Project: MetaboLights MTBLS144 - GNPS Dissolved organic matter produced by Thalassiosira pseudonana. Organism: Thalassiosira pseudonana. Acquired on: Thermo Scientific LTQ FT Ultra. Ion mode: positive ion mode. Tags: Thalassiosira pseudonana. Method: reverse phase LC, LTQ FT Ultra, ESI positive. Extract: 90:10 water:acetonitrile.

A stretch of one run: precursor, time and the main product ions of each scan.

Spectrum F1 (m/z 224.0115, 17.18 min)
[182.904, 100]
[149.016, 33]
[163.145, 25]
[181.934, 15]
[177.111, 14]
[167.027, 6]
[149.976, 3]
[172.214, 3]
[183.878, 3]
[178.949, 2]
[178.070, 2]
[180.069, 2]
[200.912, 2]
[135.153, 2]
[187.043, 1]
[180.981, 1]
[150.984, 1]
[195.199, 1]

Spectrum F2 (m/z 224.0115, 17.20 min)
[182.898, 100]
[149.026, 51]
[163.022, 26]
[177.040, 16]
[181.985, 13]
[166.970, 11]
[172.115, 5]
[149.964, 5]
[164.151, 4]
[178.099, 3]
[181.024, 3]
[174.024, 3]
[193.903, 2]
[173.054, 2]
[151.085, 2]
[191.947, 2]
[161.134, 2]
[184.221, 1]

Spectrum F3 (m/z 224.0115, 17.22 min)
[182.888, 100]
[149.034, 69]
[163.012, 32]
[166.917, 18]
[181.995, 18]
[177.076, 13]
[149.964, 8]
[164.062, 6]
[181.097, 5]
[195.128, 3]
[193.931, 2]
[165.042, 2]
[178.096, 2]
[187.187, 2]
[200.053, 2]
[168.018, 1]
[135.165, 1]
[200.894, 1]

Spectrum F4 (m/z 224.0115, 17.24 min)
[182.973, 100]
[149.007, 92]
[163.058, 36]
[167.061, 21]
[182.044, 21]
[177.060, 17]
[150.009, 13]
[164.093, 8]
[172.140, 7]
[178.031, 4]
[174.075, 4]
[173.057, 4]
[168.199, 3]
[181.048, 3]
[187.127, 2]
[179.047, 2]
[200.959, 2]
[195.098, 2]

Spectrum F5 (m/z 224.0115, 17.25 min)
[182.921, 100]
[149.029, 88]
[163.048, 28]
[181.975, 17]
[166.957, 15]
[177.151, 14]
[150.007, 8]
[164.033, 7]
[172.077, 3]
[200.870, 3]
[173.876, 3]
[180.845, 3]
[150.992, 2]
[178.123, 2]
[196.960, 2]
[179.992, 2]
[164.999, 2]
[138.919, 2]

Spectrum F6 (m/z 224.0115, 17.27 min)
[149.000, 100]
[182.932, 92]
[163.098, 19]
[150.028, 15]
[181.966, 14]
[177.048, 9]
[166.919, 8]
[164.095, 6]
[174.124, 4]
[192.123, 3]
[183.886, 3]
[172.202, 3]
[168.096, 2]
[135.039, 2]
[181.058, 2]
[151.181, 2]
[165.095, 1]

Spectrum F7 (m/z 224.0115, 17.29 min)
[148.982, 100]
[182.912, 39]
[150.032, 11]
[181.980, 6]
[163.017, 6]
[167.023, 4]
[164.018, 2]
[177.165, 2]
[174.075, 2]
[178.100, 2]
[172.086, 1]

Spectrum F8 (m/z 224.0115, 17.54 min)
[149.030, 100]
[182.936, 55]
[181.957, 10]
[150.059, 10]
[163.213, 6]
[194.932, 3]
[177.031, 2]
[200.879, 2]
[179.128, 2]
[165.097, 2]
[179.998, 1]
[196.204, 1]
[187.031, 1]
[192.092, 1]
[135.059, 1]
[181.050, 1]

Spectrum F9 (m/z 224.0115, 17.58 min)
[149.015, 100]
[182.886, 68]
[149.966, 12]
[182.016, 11]
[163.063, 6]
[177.183, 4]
[181.021, 2]
[191.949, 2]
[195.142, 1]
[135.171, 1]
[179.859, 1]
[179.096, 1]
[167.047, 1]
[197.060, 1]

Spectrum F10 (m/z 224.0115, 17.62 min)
[148.987, 100]
[182.945, 85]
[181.976, 14]
[163.112, 9]
[150.001, 9]
[194.118, 5]
[180.975, 4]
[192.077, 4]
[174.073, 3]
[176.995, 3]
[187.185, 3]
[178.807, 2]
[168.036, 2]
[156.920, 2]
[196.044, 1]
[125.107, 1]
[135.115, 1]
[167.132, 1]

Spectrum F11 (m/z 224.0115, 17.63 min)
[149.052, 100]
[182.894, 81]
[149.986, 10]
[163.077, 9]
[181.959, 6]
[197.010, 4]
[177.093, 4]
[192.005, 3]
[181.063, 3]
[165.137, 2]
[186.964, 1]
[178.912, 1]
[196.087, 1]
[178.075, 1]
[173.991, 1]

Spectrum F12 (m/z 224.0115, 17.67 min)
[149.028, 100]
[182.893, 97]
[163.156, 13]
[181.982, 12]
[150.032, 10]
[183.791, 4]
[164.103, 4]
[177.209, 3]
[200.911, 3]
[179.983, 3]
[180.898, 2]
[191.956, 2]
[203.041, 2]
[167.059, 1]
[137.161, 1]
[135.179, 1]
[165.167, 1]
[151.056, 1]

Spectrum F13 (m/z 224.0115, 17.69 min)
[182.918, 100]
[149.012, 80]
[182.008, 18]
[150.075, 10]
[163.132, 8]
[195.013, 5]
[181.061, 5]
[164.970, 4]
[135.021, 3]
[194.162, 3]
[197.076, 3]
[177.154, 2]
[187.045, 2]
[174.047, 2]
[167.038, 2]
[192.021, 2]
[200.876, 2]
[179.102, 1]

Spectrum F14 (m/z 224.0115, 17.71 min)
[182.943, 100]
[149.038, 77]
[181.992, 16]
[163.156, 10]
[150.089, 7]
[183.911, 4]
[181.152, 3]
[167.068, 3]
[178.069, 2]
[194.018, 2]
[191.912, 2]
[177.130, 2]
[188.243, 2]
[179.027, 1]
[193.069, 1]
[153.176, 1]
[151.174, 1]
[195.997, 1]

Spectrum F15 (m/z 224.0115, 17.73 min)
[182.972, 100]
[148.999, 75]
[181.940, 20]
[149.995, 12]
[163.179, 7]
[183.883, 6]
[181.104, 3]
[166.880, 3]
[164.065, 3]
[180.046, 3]
[135.096, 2]
[177.202, 2]
[200.900, 2]
[202.157, 2]
[187.142, 2]
[179.034, 1]
[200.103, 1]
[178.092, 1]

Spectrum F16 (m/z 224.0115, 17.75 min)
[182.930, 100]
[149.020, 63]
[181.987, 14]
[149.925, 7]
[163.066, 7]
[187.067, 2]
[179.987, 2]
[177.108, 2]
[177.890, 2]
[135.048, 2]
[164.156, 2]
[195.945, 1]
[167.102, 1]
[194.883, 1]
[191.883, 1]
[190.926, 1]

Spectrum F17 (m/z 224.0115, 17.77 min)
[182.945, 100]
[149.012, 71]
[181.920, 11]
[150.080, 8]
[163.085, 6]
[177.033, 3]
[167.007, 3]
[180.996, 2]
[200.829, 2]
[159.116, 2]
[164.114, 2]
[180.029, 2]
[191.895, 1]

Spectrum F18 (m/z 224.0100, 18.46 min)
[182.946, 100]
[148.983, 20]
[182.035, 18]
[163.153, 5]
[135.113, 4]
[181.129, 4]
[187.134, 3]
[167.047, 3]
[177.154, 3]
[180.073, 2]
[195.096, 2]
[178.901, 2]
[183.792, 2]
[149.972, 2]
[200.961, 2]
[192.020, 1]
[162.209, 1]
[185.043, 1]

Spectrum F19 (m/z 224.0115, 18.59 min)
[182.963, 100]
[181.997, 23]
[149.093, 15]
[100.132, 8]
[177.106, 4]
[163.068, 4]
[195.079, 4]
[150.113, 3]
[194.172, 2]
[183.951, 2]
[161.116, 2]
[179.074, 2]
[181.123, 2]
[117.016, 1]
[165.103, 1]
[203.847, 1]

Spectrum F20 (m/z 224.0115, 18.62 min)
[182.919, 100]
[182.031, 18]
[149.042, 14]
[100.098, 8]
[163.086, 5]
[177.063, 3]
[181.085, 2]
[183.917, 2]
[109.032, 2]
[164.996, 2]
[150.156, 2]
[191.946, 2]
[191.044, 1]
[81.105, 1]
[153.179, 1]
[189.978, 1]
[195.184, 1]
[200.797, 1]

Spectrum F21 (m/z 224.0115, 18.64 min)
[182.885, 100]
[149.028, 21]
[181.998, 18]
[100.091, 11]
[163.159, 6]
[109.141, 4]
[180.085, 4]
[143.163, 3]
[177.163, 3]
[167.063, 2]
[179.218, 2]
[122.982, 2]
[180.962, 2]
[95.074, 2]
[195.125, 1]
[195.864, 1]
[153.167, 1]
[164.857, 1]

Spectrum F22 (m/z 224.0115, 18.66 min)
[182.923, 100]
[182.034, 18]
[149.076, 18]
[100.131, 15]
[177.169, 4]
[181.108, 4]
[163.086, 3]
[179.017, 3]
[191.864, 2]
[151.044, 2]
[142.899, 2]
[200.929, 2]
[169.053, 2]
[164.215, 2]
[168.117, 2]
[121.115, 2]
[194.125, 2]
[123.048, 2]

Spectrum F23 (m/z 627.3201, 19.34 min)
[333.011, 100]
[565.103, 76]
[277.045, 12]
[350.738, 7]
[271.123, 5]
[220.990, 5]
[202.966, 4]
[547.182, 3]
[259.041, 3]
[255.078, 2]
[239.157, 1]
[509.048, 1]
[491.313, 1]

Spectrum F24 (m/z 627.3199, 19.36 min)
[333.101, 100]
[565.070, 74]
[277.043, 11]
[350.679, 7]
[271.068, 5]
[220.953, 4]
[259.072, 4]
[547.117, 3]
[202.980, 3]
[255.077, 2]
[239.025, 1]
[491.161, 1]
[509.143, 1]

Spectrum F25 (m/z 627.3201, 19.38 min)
[333.087, 100]
[565.058, 82]
[277.078, 12]
[350.859, 6]
[221.016, 6]
[271.106, 5]
[203.050, 3]
[259.013, 3]
[547.226, 3]
[255.121, 2]
[491.125, 2]
[350.251, 2]
[509.068, 1]
[239.035, 1]

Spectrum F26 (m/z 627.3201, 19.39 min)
[333.044, 100]
[565.075, 73]
[277.002, 11]
[350.686, 7]
[221.013, 5]
[271.063, 4]
[202.980, 4]
[259.028, 3]
[547.200, 3]
[255.087, 2]
[509.050, 1]
[491.190, 1]

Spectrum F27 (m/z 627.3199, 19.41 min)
[333.118, 100]
[565.150, 67]
[277.024, 12]
[350.679, 7]
[564.600, 7]
[220.932, 5]
[271.154, 4]
[259.053, 4]
[202.977, 3]
[547.170, 3]
[255.115, 2]
[508.981, 1]

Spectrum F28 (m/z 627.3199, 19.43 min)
[333.028, 100]
[565.099, 77]
[277.025, 12]
[350.806, 7]
[271.142, 5]
[220.975, 4]
[258.966, 3]
[202.918, 3]
[547.190, 3]
[255.083, 2]
[239.112, 1]
[564.485, 1]
[509.046, 1]

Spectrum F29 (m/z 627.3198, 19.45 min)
[333.034, 100]
[565.165, 73]
[277.020, 12]
[271.174, 6]
[221.043, 4]
[202.975, 4]
[564.495, 3]
[259.102, 3]
[547.142, 3]
[255.090, 2]
[351.154, 2]
[238.994, 1]
[491.247, 1]

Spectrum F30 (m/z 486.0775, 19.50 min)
[398.668, 100]
[364.976, 79]
[439.206, 68]
[449.217, 42]
[450.935, 41]
[445.321, 37]
[443.701, 33]
[453.922, 26]
[441.291, 22]
[432.308, 22]
[453.197, 21]
[412.884, 21]
[429.746, 19]
[440.340, 19]
[456.936, 17]
[306.213, 17]
[396.054, 16]
[263.161, 15]

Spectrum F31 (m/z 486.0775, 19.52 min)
[444.770, 100]
[398.874, 43]
[364.797, 11]
[439.023, 9]
[440.066, 6]
[444.053, 6]
[403.965, 4]
[349.163, 3]
[449.066, 3]
[427.234, 3]
[441.383, 3]
[416.114, 2]
[431.294, 2]
[440.864, 2]
[336.996, 2]
[450.346, 2]
[350.907, 2]
[442.851, 2]

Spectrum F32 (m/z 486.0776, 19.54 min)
[444.667, 100]
[398.828, 32]
[365.046, 17]
[439.179, 6]
[405.014, 2]
[440.363, 2]
[348.164, 2]
[442.894, 2]
[407.119, 2]
[457.225, 2]
[439.746, 2]
[462.736, 2]
[459.140, 2]
[406.193, 2]
[374.330, 2]
[369.896, 2]
[266.931, 2]
[441.230, 1]

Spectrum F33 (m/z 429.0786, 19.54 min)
[387.949, 100]
[387.084, 63]
[338.951, 58]
[382.134, 28]
[339.876, 23]
[384.303, 21]
[383.081, 20]
[341.068, 18]
[384.818, 16]
[287.282, 15]
[355.100, 15]
[269.149, 12]
[288.177, 11]
[354.213, 11]
[369.125, 11]
[371.736, 9]
[398.665, 8]
[323.092, 8]

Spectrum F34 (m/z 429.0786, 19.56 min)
[387.056, 100]
[338.868, 96]
[387.929, 71]
[383.107, 38]
[382.031, 31]
[270.162, 25]
[355.193, 24]
[340.077, 23]
[265.055, 18]
[183.137, 17]
[283.083, 15]
[393.022, 13]
[385.439, 12]
[311.171, 12]
[338.137, 10]
[287.291, 7]
[357.073, 7]
[354.021, 7]

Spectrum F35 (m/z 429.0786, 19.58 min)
[338.867, 100]
[387.953, 100]
[387.095, 92]
[393.132, 28]
[339.927, 20]
[382.736, 20]
[400.205, 16]
[355.065, 16]
[398.929, 14]
[183.190, 14]
[338.029, 14]
[382.019, 10]
[347.036, 10]
[283.105, 10]
[268.954, 9]
[356.887, 8]
[271.184, 7]
[346.312, 7]

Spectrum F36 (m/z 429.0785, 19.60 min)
[387.808, 100]
[387.234, 89]
[338.902, 55]
[183.032, 29]
[388.441, 25]
[383.227, 24]
[386.715, 18]
[355.082, 17]
[381.742, 17]
[364.957, 16]
[393.087, 16]
[340.048, 15]
[338.102, 15]
[287.075, 11]
[348.148, 10]
[273.211, 10]
[287.951, 9]
[270.220, 9]

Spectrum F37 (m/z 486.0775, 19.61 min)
[444.708, 100]
[398.878, 23]
[365.040, 17]
[439.161, 7]
[426.063, 5]
[449.113, 4]
[417.145, 4]
[257.164, 3]
[440.997, 3]
[418.908, 3]
[378.946, 2]
[440.404, 2]
[427.019, 2]
[413.225, 2]
[451.286, 2]
[448.399, 2]
[450.166, 2]
[339.078, 2]

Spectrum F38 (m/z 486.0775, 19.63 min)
[398.924, 100]
[438.999, 59]
[364.913, 55]
[442.911, 42]
[439.902, 33]
[449.080, 30]
[393.080, 16]
[383.077, 16]
[450.238, 16]
[440.736, 16]
[418.886, 15]
[445.490, 14]
[443.845, 14]
[410.346, 11]
[281.064, 11]
[417.231, 9]
[424.952, 8]
[314.378, 8]

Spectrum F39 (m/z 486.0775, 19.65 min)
[444.676, 100]
[439.030, 40]
[398.831, 33]
[441.029, 19]
[438.376, 12]
[448.991, 8]
[365.098, 8]
[443.747, 8]
[392.964, 7]
[430.841, 5]
[440.051, 5]
[413.066, 5]
[458.770, 4]
[417.204, 4]
[423.093, 4]
[429.345, 4]
[369.097, 4]
[372.242, 3]

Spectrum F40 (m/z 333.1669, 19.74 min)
[277.020, 100]
[290.833, 17]
[278.055, 13]
[291.910, 7]
[276.103, 3]
[234.029, 3]
[303.856, 2]
[304.819, 2]
[289.185, 1]
[287.139, 1]
[221.113, 1]
[288.124, 1]
[237.172, 1]
[274.164, 1]

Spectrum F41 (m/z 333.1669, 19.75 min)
[277.012, 100]
[290.759, 22]
[278.085, 15]
[291.915, 11]
[234.090, 4]
[291.292, 2]
[287.054, 2]
[272.783, 2]
[221.069, 2]
[297.019, 1]
[276.111, 1]
[294.162, 1]
[296.099, 1]
[259.057, 1]
[287.915, 1]
[289.183, 1]
[304.082, 1]

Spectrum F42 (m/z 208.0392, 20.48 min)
[166.927, 100]
[165.959, 80]
[160.910, 18]
[127.098, 11]
[165.089, 6]
[147.168, 5]
[162.142, 4]
[133.154, 3]
[145.102, 3]
[167.863, 2]
[151.163, 2]
[162.951, 2]
[175.999, 2]
[171.202, 2]
[154.031, 2]
[107.111, 1]
[125.130, 1]

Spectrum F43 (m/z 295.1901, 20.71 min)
[221.106, 100]
[239.034, 45]
[203.141, 13]
[249.163, 10]
[193.097, 8]
[139.065, 5]
[175.153, 5]
[161.057, 5]
[179.168, 5]
[259.066, 4]
[195.097, 4]
[267.121, 3]
[85.065, 3]
[137.100, 3]
[225.076, 3]
[237.087, 2]
[184.969, 2]
[165.081, 1]

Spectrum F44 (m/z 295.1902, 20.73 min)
[221.064, 100]
[239.006, 39]
[203.115, 12]
[249.133, 10]
[193.066, 6]
[139.108, 5]
[175.111, 5]
[161.097, 4]
[195.078, 4]
[267.066, 3]
[85.086, 3]
[179.123, 3]
[259.067, 2]
[225.036, 2]
[137.102, 2]
[237.076, 2]
[133.072, 1]
[121.092, 1]

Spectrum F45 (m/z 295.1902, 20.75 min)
[221.017, 100]
[239.039, 36]
[203.074, 13]
[249.117, 10]
[193.055, 6]
[175.055, 6]
[139.128, 5]
[161.116, 5]
[195.044, 4]
[267.063, 3]
[179.069, 3]
[85.088, 3]
[259.117, 3]
[137.157, 3]
[225.009, 2]
[185.037, 2]
[177.126, 1]
[237.101, 1]

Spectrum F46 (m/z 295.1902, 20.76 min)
[221.081, 100]
[239.052, 38]
[203.063, 13]
[249.134, 10]
[193.147, 6]
[139.120, 5]
[161.074, 5]
[175.118, 4]
[195.166, 4]
[179.075, 4]
[259.055, 4]
[225.056, 3]
[85.049, 3]
[267.169, 3]
[137.097, 3]
[185.050, 2]
[133.087, 2]
[237.072, 1]

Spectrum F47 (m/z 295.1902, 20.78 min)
[221.010, 100]
[239.064, 39]
[203.084, 12]
[249.092, 9]
[193.097, 6]
[139.157, 6]
[161.118, 5]
[175.037, 5]
[267.068, 4]
[195.101, 4]
[179.071, 3]
[85.051, 3]
[259.131, 2]
[237.105, 2]
[225.038, 2]
[137.154, 2]
[185.085, 2]
[133.124, 2]

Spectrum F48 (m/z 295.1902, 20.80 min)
[221.073, 100]
[239.045, 38]
[203.090, 12]
[249.149, 9]
[193.052, 7]
[161.085, 5]
[139.094, 5]
[175.089, 4]
[195.094, 4]
[267.066, 4]
[85.052, 4]
[179.071, 3]
[259.074, 3]
[137.085, 2]
[237.029, 2]
[225.085, 2]
[185.110, 2]
[133.116, 2]

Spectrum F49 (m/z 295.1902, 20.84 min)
[221.092, 100]
[239.047, 39]
[203.050, 12]
[249.126, 9]
[193.116, 6]
[139.088, 5]
[195.136, 5]
[161.029, 5]
[175.097, 4]
[267.098, 4]
[179.013, 4]
[259.091, 3]
[84.988, 3]
[225.031, 3]
[137.075, 2]
[133.105, 2]
[184.959, 2]
[121.129, 2]

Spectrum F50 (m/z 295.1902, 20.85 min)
[221.011, 100]
[239.079, 36]
[203.066, 12]
[249.070, 10]
[139.100, 6]
[193.094, 5]
[175.034, 5]
[161.088, 4]
[267.054, 4]
[195.087, 3]
[259.190, 3]
[179.061, 3]
[85.065, 3]
[224.960, 2]
[137.112, 2]
[133.109, 2]
[231.104, 1]
[185.076, 1]

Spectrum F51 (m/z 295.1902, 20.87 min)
[221.040, 100]
[239.089, 40]
[203.035, 12]
[249.074, 10]
[193.069, 6]
[175.050, 5]
[161.089, 5]
[195.119, 5]
[139.144, 5]
[267.137, 4]
[179.055, 3]
[85.067, 3]
[259.145, 2]
[137.158, 2]
[225.003, 2]
[185.134, 2]
[237.101, 2]
[133.147, 1]

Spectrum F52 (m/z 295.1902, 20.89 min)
[221.084, 100]
[239.068, 38]
[203.076, 12]
[249.145, 11]
[193.090, 6]
[267.088, 6]
[139.087, 5]
[161.085, 5]
[175.121, 4]
[195.096, 4]
[179.065, 3]
[225.043, 3]
[85.072, 3]
[259.066, 3]
[137.120, 2]
[237.072, 2]
[185.086, 2]
[133.161, 2]

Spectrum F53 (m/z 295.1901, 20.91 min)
[221.096, 100]
[239.006, 42]
[203.111, 11]
[249.143, 10]
[193.060, 7]
[267.145, 6]
[161.064, 5]
[139.085, 5]
[175.129, 4]
[179.063, 4]
[195.094, 4]
[259.017, 3]
[85.051, 3]
[225.094, 3]
[137.097, 2]
[253.916, 2]
[185.171, 2]
[237.060, 2]

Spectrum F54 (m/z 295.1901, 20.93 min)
[221.066, 100]
[239.060, 43]
[203.135, 12]
[249.122, 12]
[267.123, 8]
[193.088, 7]
[161.035, 5]
[175.116, 5]
[179.099, 4]
[195.130, 4]
[225.062, 3]
[259.182, 3]
[85.038, 3]
[253.917, 2]
[177.118, 2]
[137.100, 2]
[237.121, 2]
[133.143, 2]

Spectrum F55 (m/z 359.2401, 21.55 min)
[316.889, 100]
[317.907, 75]
[318.899, 49]
[314.193, 16]
[312.927, 15]
[323.143, 13]
[301.995, 9]
[327.845, 7]
[245.027, 6]
[287.029, 6]
[330.688, 6]
[337.908, 5]
[246.190, 5]
[248.205, 4]
[149.176, 4]
[278.178, 3]
[294.117, 3]
[329.206, 3]

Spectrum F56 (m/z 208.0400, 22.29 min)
[166.910, 100]
[165.987, 78]
[161.000, 12]
[165.051, 5]
[163.113, 3]
[178.230, 3]
[179.098, 3]
[149.045, 2]
[145.940, 2]
[147.147, 1]
[180.145, 1]
[151.062, 1]
[107.064, 1]
[109.051, 1]
[139.064, 1]

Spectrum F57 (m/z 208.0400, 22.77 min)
[166.926, 100]
[165.946, 89]
[127.107, 28]
[160.985, 14]
[164.951, 4]
[151.014, 3]
[131.133, 3]
[181.050, 2]
[132.992, 2]
[145.112, 2]
[179.027, 2]
[183.149, 1]
[157.926, 1]
[121.074, 1]
[164.020, 1]
[171.196, 1]
[149.120, 1]
[161.896, 1]

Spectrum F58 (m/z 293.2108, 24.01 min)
[121.078, 100]
[177.142, 13]
[149.042, 12]
[251.093, 8]
[122.068, 7]
[263.114, 6]
[233.155, 6]
[251.889, 4]
[181.023, 4]
[237.167, 3]
[219.084, 2]
[178.223, 2]
[264.182, 2]
[166.929, 1]
[135.070, 1]
[247.149, 1]

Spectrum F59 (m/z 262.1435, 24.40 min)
[206.049, 100]
[202.152, 31]
[203.081, 18]
[232.032, 15]
[146.055, 15]
[207.075, 13]
[246.105, 6]
[219.123, 6]
[186.145, 3]
[220.925, 3]
[220.037, 3]
[233.197, 3]
[160.067, 3]
[188.120, 2]

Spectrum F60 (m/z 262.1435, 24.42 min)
[206.021, 100]
[202.109, 31]
[203.115, 18]
[232.010, 15]
[146.028, 14]
[219.038, 8]
[207.124, 8]
[246.228, 5]
[186.071, 4]
[160.054, 3]
[220.833, 3]
[233.082, 3]
[219.983, 2]
[204.174, 2]
[147.048, 2]

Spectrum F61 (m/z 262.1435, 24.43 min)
[206.012, 100]
[202.046, 34]
[203.124, 18]
[207.019, 14]
[232.122, 14]
[146.066, 13]
[246.087, 8]
[219.169, 7]
[186.108, 3]
[247.139, 3]
[233.221, 3]
[160.035, 3]
[188.105, 3]
[204.115, 3]
[205.237, 3]
[219.991, 2]
[220.950, 2]
[216.979, 2]

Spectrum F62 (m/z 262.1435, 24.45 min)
[206.068, 100]
[202.109, 37]
[146.057, 17]
[232.046, 15]
[203.104, 14]
[207.019, 13]
[219.134, 10]
[220.087, 6]
[246.114, 6]
[217.075, 4]
[160.195, 3]
[220.983, 3]
[186.116, 3]
[247.119, 2]
[205.085, 2]
[233.002, 2]
[204.099, 2]
[188.167, 2]

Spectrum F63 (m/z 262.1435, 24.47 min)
[206.034, 100]
[202.069, 31]
[232.099, 18]
[207.057, 13]
[146.163, 13]
[203.089, 10]
[219.074, 9]
[219.933, 8]
[220.922, 6]
[246.180, 6]
[186.186, 4]
[188.026, 4]
[217.079, 4]
[147.091, 3]
[233.025, 3]
[160.083, 3]
[247.184, 2]
[217.985, 2]

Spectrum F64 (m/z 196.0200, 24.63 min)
[154.910, 100]
[153.954, 72]
[149.141, 6]
[133.038, 6]
[153.100, 5]
[160.148, 5]
[138.084, 4]
[106.999, 4]
[174.787, 4]
[146.181, 4]
[186.990, 3]
[163.020, 3]
[136.082, 2]
[178.985, 2]
[81.104, 2]
[140.952, 2]
[167.813, 2]
[135.034, 2]

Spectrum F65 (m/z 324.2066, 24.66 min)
[268.060, 100]
[269.160, 17]
[211.988, 12]
[282.805, 3]
[279.073, 1]
[267.097, 1]
[213.156, 1]

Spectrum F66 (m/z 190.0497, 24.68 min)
[148.956, 100]
[145.020, 38]
[149.936, 29]
[147.946, 9]
[147.143, 2]
[128.942, 2]
[85.112, 1]
[158.159, 1]

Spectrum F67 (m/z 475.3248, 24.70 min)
[433.225, 100]
[317.222, 87]
[432.162, 57]
[414.284, 56]
[365.140, 43]
[318.152, 43]
[407.106, 43]
[434.189, 40]
[428.954, 30]
[273.261, 25]
[457.404, 23]
[429.868, 22]
[413.489, 20]
[300.129, 16]
[205.126, 15]
[356.149, 13]
[362.921, 13]
[217.106, 12]

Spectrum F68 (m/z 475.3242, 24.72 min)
[475.323, 100]
[316.992, 13]
[318.047, 8]
[433.117, 7]
[439.132, 7]
[432.352, 6]
[407.034, 6]
[457.429, 3]
[365.101, 3]
[428.979, 3]
[434.279, 3]
[405.993, 2]
[266.148, 2]
[448.033, 2]
[431.476, 2]
[334.775, 2]
[369.218, 2]
[414.164, 2]

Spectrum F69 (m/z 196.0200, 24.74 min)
[154.906, 100]
[153.874, 71]
[166.975, 19]
[149.118, 10]
[176.023, 8]
[107.111, 7]
[120.992, 7]
[138.141, 6]
[133.138, 5]
[95.121, 4]
[153.123, 3]
[167.871, 3]
[117.047, 3]
[114.055, 2]
[98.137, 2]
[175.218, 2]
[156.095, 2]
[118.976, 1]

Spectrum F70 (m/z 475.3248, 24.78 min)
[317.075, 100]
[432.053, 68]
[433.211, 65]
[414.116, 38]
[406.960, 36]
[429.100, 33]
[317.875, 33]
[433.871, 32]
[338.983, 32]
[439.200, 28]
[415.361, 27]
[457.383, 25]
[430.269, 21]
[431.370, 16]
[206.166, 11]
[393.154, 11]
[363.953, 11]
[430.821, 11]

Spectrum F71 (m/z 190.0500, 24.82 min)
[149.015, 100]
[144.967, 32]
[149.917, 18]
[147.979, 6]
[161.130, 1]
[84.924, 1]

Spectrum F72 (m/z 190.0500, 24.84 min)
[149.066, 100]
[145.038, 34]
[149.861, 13]
[147.999, 5]
[133.088, 2]
[147.089, 1]
[157.036, 1]

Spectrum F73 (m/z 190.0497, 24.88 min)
[148.970, 100]
[144.939, 25]
[149.898, 11]
[148.000, 3]
[145.956, 1]
[161.197, 1]

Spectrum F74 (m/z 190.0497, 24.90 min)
[149.003, 100]
[145.008, 24]
[149.938, 12]
[133.134, 2]
[148.016, 2]
[84.976, 2]
[128.971, 1]
